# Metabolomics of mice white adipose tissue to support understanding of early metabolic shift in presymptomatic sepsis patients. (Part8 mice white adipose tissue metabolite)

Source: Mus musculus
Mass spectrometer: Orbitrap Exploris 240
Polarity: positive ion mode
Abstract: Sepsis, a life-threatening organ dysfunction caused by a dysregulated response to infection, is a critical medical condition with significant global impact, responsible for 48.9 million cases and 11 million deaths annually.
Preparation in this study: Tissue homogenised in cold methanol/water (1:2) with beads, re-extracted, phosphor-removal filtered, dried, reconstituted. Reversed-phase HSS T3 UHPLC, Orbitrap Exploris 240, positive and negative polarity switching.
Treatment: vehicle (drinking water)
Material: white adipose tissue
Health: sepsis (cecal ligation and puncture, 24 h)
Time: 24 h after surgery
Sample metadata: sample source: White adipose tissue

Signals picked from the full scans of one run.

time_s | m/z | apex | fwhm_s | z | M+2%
240 | 505.357 | 6.9e4 | 3 | - | -
240 | 617.542 | 6.6e4 | 3 | - | -
242 | 241.083 | 1.2e5 | 6 | - | -
242 | 140.152 | 3.4e5 | 5 | - | -
242 | 94.147 | 1.9e5 | 5 | - | -
245 | 150.055 | 2.2e5 | 9 | 1 | -
245 | 168.066 | 2.0e5 | 9 | 1 | -
247 | 252.144 | 9.6e4 | 19 | - | -
247 | 163.940 | 9.0e4 | 120 | - | -
248 | 79.956 | 9.0e4 | 10 | - | -
248 | 162.956 | 2.2e5 | 122 | - | -
250 | 232.027 | 1.1e5 | 5 | - | -
252 | 90.971 | 1.1e5 | 38 | - | -
252 | 462.825 | 1.0e5 | 10 | 1 | 18
253 | 74.096 | 4.1e5 | 11 | - | -
253 | 148.977 | 1.8e5 | 82 | - | -
253 | 484.828 | 1.1e5 | 10 | 1 | -
253 | 470.812 | 7.3e4 | 9 | - | -
253 | 363.790 | 6.9e4 | 13 | - | -
253 | 485.811 | 6.9e4 | 11 | - | -
253 | 119.959 | 1.6e5 | 15 | - | -
254 | 215.994 | 2.1e5 | 3 | - | -
254 | 217.992 | 9.0e4 | 3 | - | -
254 | 104.963 | 6.8e4 | 9 | - | -
255 | 73.969 | 3.1e5 | 25 | - | -
255 | 254.139 | 1.1e5 | 6 | 1 | -
255 | 295.066 | 5.8e5 | 3 | - | -
255 | 138.043 | 5.6e5 | 4 | 1 | -
255 | 118.966 | 1.8e5 | 51 | - | -
255 | 236.971 | 1.6e5 | 3 | - | -
255 | 382.901 | 7.4e4 | 3 | - | -
256 | 335.006 | 6.8e5 | 5 | 1 | 48
256 | 175.002 | 2.8e5 | 5 | - | -
256 | 88.076 | 2.5e5 | 30 | - | -
256 | 90.055 | 1.4e5 | 5 | - | -
256 | 132.065 | 7.9e4 | 4 | - | -
256 | 72.961 | 7.1e4 | 16 | - | -
257 | 225.126 | 9.7e4 | 9 | - | -
258 | 215.994 | 2.5e5 | 4 | - | -
258 | 217.992 | 1.1e5 | 4 | - | -
